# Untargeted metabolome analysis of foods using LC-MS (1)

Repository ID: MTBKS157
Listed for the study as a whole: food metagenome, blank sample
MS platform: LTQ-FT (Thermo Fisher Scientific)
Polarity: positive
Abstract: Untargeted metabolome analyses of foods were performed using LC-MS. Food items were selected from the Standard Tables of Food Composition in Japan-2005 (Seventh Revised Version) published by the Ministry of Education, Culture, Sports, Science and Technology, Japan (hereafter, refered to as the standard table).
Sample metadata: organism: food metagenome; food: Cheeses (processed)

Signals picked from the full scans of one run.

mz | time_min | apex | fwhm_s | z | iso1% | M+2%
561.192 | 33.27 | 1.8e5 | 49 | - | - | -
519.213 | 33.27 | 1.8e5 | 29 | - | - | -
675.751 | 33.27 | 1.4e5 | 33 | - | - | -
483.070 | 33.27 | 1.1e5 | 49 | - | - | -
618.316 | 33.34 | 1.1e6 | 16 | 2 | 63 | -
412.546 | 33.34 | 5.2e5 | 12 | 3 | 58 | -
533.251 | 33.34 | 3.5e5 | 17 | - | - | -
693.852 | 33.34 | 1.7e5 | 41 | - | - | -
736.391 | 33.34 | 6.4e4 | 41 | - | - | -
1101.467 | 33.41 | 3.3e5 | 33 | - | - | -
572.786 | 33.41 | 2.7e5 | 13 | - | - | -
617.313 | 33.48 | 1.1e6 | 17 | - | - | -
491.896 | 33.48 | 8.5e5 | 17 | - | - | -
366.875 | 33.48 | 4.1e5 | 17 | - | - | -
528.277 | 33.48 | 3.9e5 | 13 | - | - | -
910.427 | 33.48 | 2.4e5 | 17 | 1 | 43 | -
488.249 | 33.48 | 1.9e5 | 17 | - | - | -
583.704 | 33.48 | 9.3e4 | 21 | - | - | -
607.619 | 33.55 | 1.1e6 | 17 | - | - | -
917.457 | 33.55 | 8.9e5 | 13 | 1 | 55 | -
549.238 | 33.55 | 7.0e5 | 13 | 2 | 61 | -
607.952 | 33.55 | 5.4e5 | 17 | - | - | -
322.176 | 33.55 | 4.9e5 | 17 | - | - | -
965.444 | 33.55 | 4.1e5 | 21 | - | - | -
712.378 | 33.55 | 1.7e5 | 17 | - | - | -
1013.406 | 33.55 | 1.4e5 | 21 | - | - | -
445.736 | 33.55 | 1.1e5 | 25 | - | - | -
742.824 | 33.62 | 7.3e5 | 12 | - | - | -
549.601 | 33.62 | 9.8e4 | 17 | 3 | 83 | -
801.381 | 33.69 | 8.3e5 | 30 | 1 | 38 | 16
277.652 | 33.69 | 7.3e5 | 17 | 2 | 33 | -
369.190 | 33.69 | 5.4e5 | 17 | - | - | -
542.290 | 33.69 | 5.3e5 | 21 | 3 | 77 | -
973.409 | 33.69 | 5.2e5 | 25 | - | - | -
343.196 | 33.69 | 4.9e5 | 17 | - | - | -
608.276 | 33.69 | 3.2e5 | 12 | - | - | -
514.291 | 33.69 | 2.7e5 | 12 | - | - | -
642.346 | 33.69 | 1.7e5 | 17 | - | - | -
306.824 | 33.69 | 1.1e5 | 12 | - | - | -
547.747 | 33.76 | 7.2e5 | 29 | 2 | 52 | -
677.335 | 33.76 | 7.0e5 | 21 | - | - | -
524.543 | 33.76 | 4.2e5 | 17 | - | - | -
607.815 | 33.76 | 3.1e5 | 17 | - | - | -
646.986 | 33.76 | 2.8e5 | 17 | - | - | -
524.792 | 33.76 | 2.5e5 | 17 | - | - | -
699.387 | 33.76 | 1.8e5 | 17 | - | - | -
1094.493 | 33.76 | 1.2e5 | 34 | - | - | -
553.304 | 33.76 | 8.6e4 | 17 | - | - | -
991.902 | 33.83 | 1.1e6 | 21 | 2 | 95 | -
292.516 | 33.83 | 2.2e5 | 13 | - | - | -
449.753 | 33.83 | 2.0e5 | 17 | - | - | -
815.056 | 33.83 | 1.5e5 | 33 | - | - | -
366.875 | 33.90 | 1.2e6 | 17 | 3 | 63 | -
390.752 | 33.90 | 1.0e6 | 21 | 2 | 37 | -
444.236 | 33.90 | 8.7e5 | 17 | 2 | 46 | -
549.810 | 33.90 | 6.0e5 | 17 | - | - | -
887.468 | 33.90 | 4.2e5 | 17 | - | - | -
814.721 | 33.90 | 2.6e5 | 37 | - | - | -
659.329 | 33.90 | 1.9e5 | 17 | - | - | -
610.345 | 33.90 | 1.9e5 | 21 | - | - | -
441.224 | 33.90 | 1.1e5 | 17 | - | - | -
780.497 | 33.97 | 1.1e6 | 21 | 1 | 43 | -
402.228 | 33.97 | 5.5e5 | 17 | - | - | -
553.832 | 33.97 | 3.0e5 | 17 | - | - | -
753.355 | 33.97 | 2.2e5 | 17 | - | - | -
872.074 | 33.97 | 2.2e5 | 38 | 3 | 104 | -
492.928 | 33.97 | 2.0e5 | 25 | - | - | -
700.346 | 33.97 | 1.6e5 | 25 | - | - | -
873.079 | 33.97 | 1.2e5 | 29 | - | - | -
1101.469 | 34.04 | 8.6e5 | 16 | - | - | -
551.238 | 34.04 | 5.0e5 | 16 | 2 | 56 | -
392.678 | 34.04 | 2.8e5 | 20 | - | - | -
400.558 | 34.04 | 2.6e5 | 12 | 3 | 55 | -
738.891 | 34.04 | 1.1e5 | 21 | 2 | 86 | -
646.850 | 34.04 | 1.1e5 | 25 | - | - | -
1112.518 | 34.11 | 6.8e5 | 24 | - | - | -
843.400 | 34.11 | 5.9e5 | 37 | 1 | 15 | -
709.862 | 34.11 | 5.7e5 | 16 | 2 | 59 | -
473.578 | 34.11 | 5.6e5 | 16 | 3 | 80 | -
674.350 | 34.11 | 5.4e5 | 16 | - | - | -
784.348 | 34.11 | 4.5e5 | 24 | 1 | 46 | -
843.733 | 34.11 | 3.1e5 | 41 | - | - | -
547.946 | 34.11 | 3.0e5 | 21 | 3 | 99 | -
821.414 | 34.11 | 2.0e5 | 12 | 2 | 111 | -
600.332 | 34.11 | 1.8e5 | 33 | - | - | -
844.062 | 34.11 | 1.6e5 | 33 | - | - | -
696.856 | 34.11 | 1.0e5 | 33 | - | - | -
464.908 | 34.11 | 9.5e4 | 29 | - | - | -
914.446 | 34.17 | 1.0e6 | 16 | 1 | 45 | -
649.323 | 34.17 | 7.5e5 | 12 | - | - | -
973.408 | 34.17 | 5.9e5 | 16 | - | - | -
669.373 | 34.24 | 1.0e6 | 12 | 2 | 78 | -
310.194 | 34.24 | 9.7e5 | 17 | - | - | -
814.050 | 34.24 | 4.3e5 | 12 | 3 | 101 | -
691.840 | 34.24 | 3.8e5 | 20 | - | - | -
451.266 | 34.24 | 2.1e5 | 20 | - | - | -
670.875 | 34.24 | 1.0e5 | 20 | - | - | -
580.303 | 34.31 | 7.0e5 | 21 | 2 | 62 | -
387.204 | 34.31 | 5.7e5 | 17 | - | - | -
659.331 | 34.31 | 3.9e5 | 29 | - | - | -
541.814 | 34.38 | 6.3e5 | 17 | - | - | -
518.460 | 34.38 | 1.8e5 | 17 | - | - | -
434.268 | 34.45 | 5.1e5 | 13 | - | - | -
843.093 | 34.45 | 4.5e5 | 38 | - | - | -
893.482 | 34.45 | 4.4e5 | 21 | - | - | -
647.862 | 34.45 | 4.0e5 | 17 | - | - | -
517.715 | 34.45 | 3.7e5 | 42 | - | - | -
959.663 | 34.45 | 3.7e5 | 33 | - | - | -
516.968 | 34.45 | 3.6e5 | 34 | - | - | -
962.241 | 34.45 | 3.6e5 | 46 | - | - | -
756.406 | 34.45 | 3.1e5 | 25 | - | - | -
610.563 | 34.45 | 2.4e5 | 21 | - | - | -
423.225 | 34.45 | 2.2e5 | 13 | - | - | -
615.789 | 34.45 | 2.1e5 | 29 | - | - | -
434.723 | 34.45 | 1.8e5 | 17 | - | - | -
328.223 | 34.45 | 1.5e5 | 30 | - | - | -
775.351 | 34.45 | 1.5e5 | 34 | - | - | -
378.705 | 34.52 | 8.2e5 | 21 | 2 | 43 | -
265.154 | 34.52 | 5.1e5 | 21 | - | - | -
520.269 | 34.52 | 2.1e5 | 29 | - | - | -
845.351 | 34.59 | 8.2e5 | 16 | - | - | -
613.831 | 34.59 | 6.5e5 | 38 | - | - | -
421.214 | 34.59 | 5.9e5 | 17 | - | - | -
841.439 | 34.59 | 5.4e5 | 29 | - | - | -
631.329 | 34.59 | 5.2e5 | 50 | - | - | -
561.191 | 34.59 | 4.4e5 | 34 | - | - | -
788.700 | 34.59 | 4.1e5 | 21 | - | - | -
614.739 | 34.59 | 4.0e5 | 34 | - | - | -
560.317 | 34.59 | 3.7e5 | 38 | - | - | -
677.023 | 34.59 | 3.4e5 | 46 | - | - | -
847.075 | 34.59 | 2.4e5 | 38 | - | - | -
201.147 | 34.66 | 1.3e6 | 13 | - | - | -
528.278 | 34.66 | 1.3e6 | 25 | 1 | 29 | -
630.326 | 34.66 | 7.1e5 | 21 | - | - | -
562.950 | 34.66 | 5.0e5 | 38 | - | - | -
612.644 | 34.66 | 4.6e5 | 38 | - | - | -
747.082 | 34.66 | 4.2e5 | 38 | - | - | -
750.204 | 34.66 | 4.1e5 | 46 | - | - | -
959.680 | 34.66 | 4.1e5 | 34 | - | - | -
1120.592 | 34.66 | 3.6e5 | 42 | - | - | -
1124.119 | 34.66 | 3.5e5 | 25 | - | - | -
562.069 | 34.66 | 3.0e5 | 34 | - | - | -
521.733 | 34.66 | 2.8e5 | 38 | - | - | -
518.837 | 34.66 | 2.5e5 | 38 | - | - | -
399.235 | 34.66 | 2.2e5 | 21 | - | - | -
788.009 | 34.66 | 2.1e5 | 25 | - | - | -
788.816 | 34.66 | 2.0e5 | 17 | - | - | -
631.084 | 34.66 | 1.6e5 | 17 | - | - | -
526.279 | 34.72 | 9.5e5 | 21 | 3 | 52 | -
788.067 | 34.72 | 2.5e5 | 25 | - | - | -
613.694 | 34.72 | 2.0e5 | 21 | - | - | -
789.661 | 34.72 | 1.4e5 | 25 | - | - | -
518.090 | 34.72 | 1.3e5 | 17 | - | - | -
787.947 | 34.72 | 1.3e5 | 17 | - | - | -
405.213 | 34.80 | 1.2e6 | 21 | - | - | -
533.321 | 34.80 | 3.8e5 | 13 | - | - | -
623.023 | 34.87 | 3.3e5 | 17 | - | - | -
821.798 | 34.94 | 1.0e6 | 17 | - | - | -
1014.496 | 34.94 | 6.1e5 | 29 | 1 | 59 | -
427.208 | 34.94 | 1.6e5 | 17 | - | - | -
666.862 | 35.02 | 1.0e6 | 25 | - | - | -
666.611 | 35.02 | 8.2e5 | 21 | 2 | 101 | -
649.103 | 35.02 | 6.0e5 | 21 | - | - | -
400.700 | 35.02 | 4.6e5 | 17 | - | - | -
667.364 | 35.02 | 4.1e5 | 21 | - | - | -
648.854 | 35.02 | 3.8e5 | 21 | 2 | 90 | -
649.606 | 35.02 | 2.2e5 | 17 | - | - | -
391.203 | 35.02 | 2.1e5 | 30 | - | - | -
698.631 | 35.02 | 1.9e5 | 13 | - | - | -
399.696 | 35.02 | 1.3e5 | 34 | - | - | -
585.325 | 35.09 | 1.3e6 | 25 | 1 | 27 | -
761.456 | 35.09 | 1.1e6 | 17 | 1 | 46 | -
519.311 | 35.09 | 1.0e6 | 25 | 3 | 90 | -
481.229 | 35.09 | 4.1e5 | 17 | - | - | -
782.891 | 35.09 | 3.2e5 | 17 | - | - | -
888.480 | 35.09 | 3.1e5 | 29 | 3 | 180 | -
1013.406 | 35.09 | 2.8e5 | 21 | - | - | -
865.136 | 35.09 | 2.4e5 | 17 | - | - | -
603.582 | 35.09 | 1.9e5 | 33 | - | - | -
507.750 | 35.09 | 1.8e5 | 17 | - | - | -
803.909 | 35.09 | 1.6e5 | 17 | - | - | -
603.834 | 35.09 | 1.2e5 | 29 | - | - | -
1094.582 | 35.09 | 1.1e5 | 29 | - | - | -
421.247 | 35.16 | 1.1e6 | 17 | 3 | 76 | -
567.799 | 35.16 | 8.5e5 | 21 | 2 | 60 | -
451.732 | 35.16 | 7.1e5 | 21 | 2 | 45 | -
853.432 | 35.16 | 6.1e5 | 21 | 1 | 48 | -
1035.513 | 35.16 | 4.7e5 | 25 | - | - | -
902.458 | 35.16 | 4.7e5 | 21 | - | - | -
438.227 | 35.16 | 3.8e5 | 17 | 2 | 50 | -
576.239 | 35.16 | 3.7e5 | 25 | 2 | 63 | -
533.769 | 35.16 | 3.7e5 | 17 | - | - | -
514.793 | 35.16 | 2.9e5 | 12 | - | - | -
505.803 | 35.16 | 2.6e5 | 21 | - | - | -
686.054 | 35.16 | 2.3e5 | 12 | - | - | -
366.203 | 35.16 | 1.5e5 | 16 | - | - | -
1034.908 | 35.16 | 6.3e4 | 20 | - | - | -
492.260 | 35.22 | 5.1e5 | 12 | 3 | 91 | -
380.225 | 35.22 | 5.0e5 | 16 | 3 | 61 | -
856.398 | 35.22 | 4.8e5 | 29 | 1 | 34 | -
569.834 | 35.22 | 4.6e5 | 16 | - | - | -
737.888 | 35.22 | 3.8e5 | 16 | 2 | 74 | -
487.242 | 35.22 | 3.2e5 | 21 | 2 | 79 | -
628.330 | 35.22 | 2.5e5 | 29 | - | - | -
591.262 | 35.22 | 2.2e5 | 16 | - | - | -
292.129 | 35.22 | 1.6e5 | 16 | - | - | -
295.128 | 35.22 | 6.3e4 | 16 | - | - | -
604.768 | 35.29 | 1.0e6 | 16 | 2 | 58 | -
294.536 | 35.29 | 6.9e5 | 16 | 3 | 49 | -
570.328 | 35.29 | 5.6e5 | 20 | 2 | 60 | -
430.230 | 35.29 | 4.4e5 | 16 | - | - | -
245.186 | 35.29 | 3.3e5 | 24 | - | - | -
997.510 | 35.36 | 8.9e5 | 48 | 1 | 56 | -
515.774 | 35.36 | 6.9e5 | 20 | 2 | 51 | -
449.730 | 35.36 | 4.7e5 | 24 | 2 | 46 | -
433.730 | 35.36 | 3.8e5 | 24 | - | - | -
445.235 | 35.36 | 2.6e5 | 16 | - | - | -
859.455 | 35.36 | 2.6e5 | 16 | - | - | -
829.430 | 35.36 | 2.5e5 | 29 | - | - | -
759.333 | 35.36 | 2.4e5 | 20 | - | - | -
727.401 | 35.36 | 1.8e5 | 24 | - | - | -
277.658 | 35.43 | 6.2e5 | 20 | 2 | 28 | -
384.734 | 35.43 | 5.9e5 | 16 | 2 | 50 | -
768.464 | 35.43 | 5.0e5 | 16 | - | - | -
403.255 | 35.43 | 4.8e5 | 16 | - | - | -
626.366 | 35.43 | 2.7e5 | 24 | - | - | -
489.255 | 35.43 | 2.5e5 | 16 | - | - | -
665.384 | 35.43 | 2.0e5 | 16 | - | - | -
287.202 | 35.43 | 1.9e5 | 12 | - | - | -
589.282 | 35.43 | 1.5e5 | 24 | - | - | -
360.862 | 35.43 | 1.5e5 | 24 | - | - | -
564.717 | 35.43 | 6.7e4 | 28 | - | - | -
624.355 | 35.49 | 1.3e6 | 16 | - | - | -
623.755 | 35.49 | 9.8e5 | 16 | - | - | -
779.440 | 35.49 | 8.3e5 | 16 | - | - | -
1039.253 | 35.49 | 7.3e5 | 16 | 3 | 101 | -
520.463 | 35.49 | 4.8e5 | 12 | - | - | -
520.632 | 35.49 | 4.1e5 | 12 | - | - | -
605.370 | 35.49 | 3.0e5 | 16 | - | - | -
404.251 | 35.49 | 2.7e5 | 12 | - | - | -
690.330 | 35.49 | 1.1e5 | 44 | - | - | -
613.688 | 35.49 | 9.1e4 | 12 | - | - | -
559.290 | 35.56 | 8.9e5 | 20 | - | - | -
632.314 | 35.56 | 6.2e5 | 20 | 1 | 30 | -
917.453 | 35.56 | 2.6e5 | 16 | - | - | -
318.202 | 35.56 | 1.9e5 | 20 | - | - | -
561.290 | 35.56 | 7.8e4 | 24 | - | - | -
462.245 | 35.62 | 8.5e5 | 20 | 3 | 86 | -
1057.616 | 35.62 | 7.1e5 | 16 | 1 | 53 | -
644.824 | 35.62 | 3.8e5 | 16 | - | - | -
853.688 | 35.62 | 3.6e5 | 24 | 2 | 75 | -
699.620 | 35.62 | 3.3e5 | 28 | 2 | 52 | -
557.296 | 35.62 | 3.1e5 | 12 | - | - | -
853.941 | 35.62 | 3.0e5 | 32 | - | - | -
433.219 | 35.62 | 1.5e5 | 20 | - | - | -
817.372 | 35.62 | 1.3e5 | 16 | - | - | -
960.536 | 35.69 | 5.9e5 | 20 | - | - | -
322.187 | 35.69 | 4.5e5 | 20 | - | - | -
760.371 | 35.76 | 4.9e5 | 16 | - | - | -
999.508 | 35.76 | 3.7e5 | 32 | - | - | -
386.239 | 35.76 | 2.0e5 | 24 | - | - | -
932.488 | 35.76 | 1.7e5 | 36 | 3 | 121 | -
847.063 | 35.76 | 1.0e5 | 36 | - | - | -
964.817 | 35.82 | 4.6e5 | 28 | - | - | -
562.950 | 35.82 | 4.2e5 | 36 | - | - | -
516.971 | 35.82 | 3.9e5 | 20 | - | - | -
614.741 | 35.82 | 3.7e5 | 36 | - | - | -
747.080 | 35.82 | 3.5e5 | 24 | - | - | -
561.194 | 35.82 | 3.3e5 | 20 | - | - | -
517.713 | 35.82 | 3.2e5 | 20 | - | - | -
571.321 | 35.82 | 2.4e5 | 16 | - | - | -
673.219 | 35.82 | 2.2e5 | 36 | - | - | -
610.563 | 35.82 | 2.1e5 | 28 | - | - | -
559.444 | 35.82 | 2.1e5 | 28 | - | - | -
520.714 | 35.82 | 1.5e5 | 28 | - | - | -
823.428 | 35.89 | 5.5e5 | 16 | 2 | 96 | -
370.197 | 35.89 | 5.2e5 | 24 | 3 | 77 | -
694.863 | 35.89 | 4.0e5 | 16 | 2 | 101 | -
835.914 | 35.89 | 2.7e5 | 16 | - | - | -
570.806 | 35.89 | 2.3e5 | 16 | - | - | -
518.835 | 35.89 | 1.4e5 | 36 | - | - | -
525.269 | 35.96 | 1.1e6 | 29 | 1 | 35 | -
843.429 | 35.96 | 8.3e5 | 16 | - | - | -
679.815 | 35.96 | 5.1e5 | 20 | - | - | -
562.289 | 35.96 | 4.8e5 | 12 | - | - | -
843.083 | 35.96 | 2.7e5 | 24 | - | - | -
602.311 | 35.96 | 2.4e5 | 20 | - | - | -
416.749 | 36.03 | 6.4e5 | 16 | - | - | -
821.406 | 36.03 | 3.9e5 | 24 | - | - | -
395.209 | 36.03 | 3.9e5 | 16 | - | - | -
713.383 | 36.03 | 2.9e5 | 24 | - | - | -
399.880 | 36.03 | 2.5e5 | 24 | - | - | -
874.431 | 36.03 | 9.9e4 | 29 | - | - | -
488.272 | 36.10 | 1.0e6 | 20 | 1 | 23 | -
564.067 | 36.10 | 8.0e5 | 12 | - | - | -
814.053 | 36.10 | 6.8e5 | 16 | 3 | 122 | -
1156.553 | 36.10 | 4.5e5 | 16 | - | - | -
751.421 | 36.10 | 4.1e5 | 12 | - | - | -
607.311 | 36.10 | 2.1e5 | 16 | - | - | -
699.626 | 36.10 | 1.9e5 | 24 | - | - | -
702.346 | 36.10 | 1.8e5 | 16 | - | - | -
599.821 | 36.10 | 1.6e5 | 24 | - | - | -
1208.583 | 36.10 | 1.6e5 | 16 | - | - | -
785.043 | 36.16 | 1.1e6 | 20 | 3 | 103 | -
510.328 | 36.16 | 2.4e5 | 24 | - | - | -
1177.063 | 36.16 | 2.4e5 | 16 | 2 | 148 | -
637.326 | 36.16 | 2.1e5 | 12 | - | - | -
755.430 | 36.16 | 1.7e5 | 42 | - | - | -
471.241 | 36.16 | 1.3e5 | 16 | - | - | -
527.286 | 36.23 | 1.1e6 | 29 | - | - | -
436.228 | 36.23 | 9.3e5 | 16 | - | - | -
528.290 | 36.23 | 7.3e5 | 20 | - | - | -
1056.613 | 36.23 | 5.1e5 | 16 | 1 | 60 | -
673.833 | 36.23 | 4.1e5 | 25 | - | - | -
872.449 | 36.23 | 2.4e5 | 16 | - | - | -
642.824 | 36.30 | 1.2e6 | 16 | 2 | 65 | -
546.259 | 36.30 | 1.1e6 | 25 | 1 | 30 | -
554.269 | 36.30 | 7.3e5 | 16 | 2 | 50 | -
904.450 | 36.30 | 5.7e5 | 25 | 1 | 51 | -
728.338 | 36.30 | 5.1e5 | 12 | 1 | 33 | -
392.218 | 36.30 | 4.0e5 | 20 | - | - | -
668.882 | 36.30 | 3.5e5 | 16 | - | - | -
719.357 | 36.30 | 1.3e5 | 33 | - | - | -
823.419 | 36.37 | 1.3e6 | 17 | - | - | -
853.895 | 36.37 | 5.4e5 | 12 | - | - | -
444.243 | 36.37 | 3.8e5 | 17 | - | - | -
670.377 | 36.37 | 1.9e5 | 20 | - | - | -
933.543 | 36.44 | 1.3e6 | 17 | 1 | 60 | -
559.273 | 36.44 | 9.4e5 | 21 | - | - | -
947.204 | 36.44 | 9.2e5 | 13 | - | - | -
822.412 | 36.44 | 4.6e5 | 25 | - | - | -
469.740 | 36.44 | 3.6e5 | 13 | - | - | -
790.420 | 36.44 | 1.4e5 | 21 | - | - | -
542.279 | 36.51 | 8.8e5 | 21 | 2 | 61 | -
555.243 | 36.51 | 5.6e5 | 29 | - | - | -
741.668 | 36.51 | 9.0e4 | 17 | - | - | -
554.319 | 36.58 | 8.8e5 | 21 | - | - | -
613.825 | 36.58 | 3.1e5 | 29 | - | - | -
742.092 | 36.58 | 2.6e5 | 17 | - | - | -
743.184 | 36.58 | 2.2e5 | 25 | - | - | -
742.754 | 36.58 | 2.1e5 | 21 | - | - | -
741.985 | 36.58 | 1.9e5 | 17 | - | - | -
742.038 | 36.58 | 1.9e5 | 21 | - | - | -
148.484 | 36.58 | 1.8e5 | 25 | - | - | -
615.787 | 36.58 | 1.7e5 | 33 | - | - | -
743.663 | 36.58 | 1.6e5 | 21 | - | - | -
742.811 | 36.58 | 1.6e5 | 25 | 1 | 73 | -
741.932 | 36.58 | 1.5e5 | 21 | - | - | -
742.972 | 36.58 | 1.4e5 | 25 | - | - | -
743.077 | 36.58 | 1.4e5 | 25 | - | - | -
564.720 | 36.58 | 1.1e5 | 54 | - | - | -
741.773 | 36.58 | 9.2e4 | 17 | - | - | -
502.288 | 36.65 | 1.2e6 | 21 | - | - | -
499.264 | 36.65 | 7.3e5 | 21 | 2 | 50 | -
857.920 | 36.65 | 6.6e5 | 21 | 2 | 100 | -
547.774 | 36.65 | 4.4e5 | 17 | - | - | -
635.341 | 36.65 | 3.4e5 | 17 | - | - | -
811.400 | 36.65 | 2.8e5 | 33 | - | - | -
742.702 | 36.65 | 2.6e5 | 25 | 1 | 49 | -
743.609 | 36.65 | 2.2e5 | 17 | - | - | -
673.220 | 36.65 | 1.9e5 | 64 | - | - | -
778.446 | 36.65 | 1.7e5 | 54 | - | - | -
839.166 | 36.65 | 1.2e5 | 97 | - | - | -
742.915 | 36.65 | 1.2e5 | 21 | - | - | -
804.917 | 36.72 | 9.0e5 | 20 | 2 | 90 | -
1126.558 | 36.72 | 8.5e5 | 20 | - | - | -
563.778 | 36.72 | 3.4e5 | 16 | - | - | -
967.415 | 36.72 | 2.9e5 | 76 | - | - | -
750.201 | 36.72 | 2.9e5 | 76 | - | - | -
959.670 | 36.72 | 2.1e5 | 62 | - | - | -
747.090 | 36.72 | 2.1e5 | 37 | - | - | -
481.131 | 36.72 | 1.7e5 | 37 | - | - | -
671.967 | 36.72 | 1.5e5 | 25 | - | - | -
245.186 | 36.79 | 1.0e6 | 25 | - | - | -
943.480 | 36.79 | 3.2e5 | 12 | - | - | -
677.020 | 36.79 | 2.5e5 | 37 | - | - | -
776.369 | 36.79 | 2.5e5 | 37 | - | - | -
1124.119 | 36.79 | 2.2e5 | 21 | - | - | -
913.461 | 36.85 | 5.4e5 | 20 | 1 | 62 | -
628.300 | 36.85 | 5.2e5 | 20 | 2 | 66 | -
612.806 | 36.85 | 5.2e5 | 16 | - | - | -
348.890 | 36.85 | 4.7e5 | 12 | 3 | 72 | -
839.939 | 36.85 | 3.6e5 | 16 | - | - | -
519.210 | 36.85 | 2.5e5 | 85 | - | - | -
847.069 | 36.85 | 1.6e5 | 89 | - | - | -
1018.494 | 36.92 | 6.6e5 | 20 | 1 | 82 | -
877.958 | 36.99 | 9.3e5 | 12 | - | - | -
674.319 | 36.99 | 4.4e5 | 16 | - | - | -
573.685 | 37.06 | 1.0e6 | 12 | - | - | -
659.606 | 37.06 | 5.1e5 | 16 | 2 | 48 | -
879.143 | 37.06 | 4.2e5 | 12 | - | - | -
613.334 | 37.06 | 4.1e5 | 16 | - | - | -
521.786 | 37.06 | 3.7e5 | 16 | - | - | -
659.355 | 37.06 | 3.5e5 | 16 | 2 | 95 | -
856.966 | 37.06 | 2.8e5 | 31 | - | - | -
857.215 | 37.06 | 1.8e5 | 24 | - | - | -
927.483 | 37.13 | 4.9e5 | 20 | 1 | 60 | -
829.430 | 37.13 | 1.9e5 | 20 | - | - | -
856.154 | 37.13 | 1.5e5 | 20 | - | - | -
846.075 | 37.13 | 1.0e5 | 43 | - | - | -
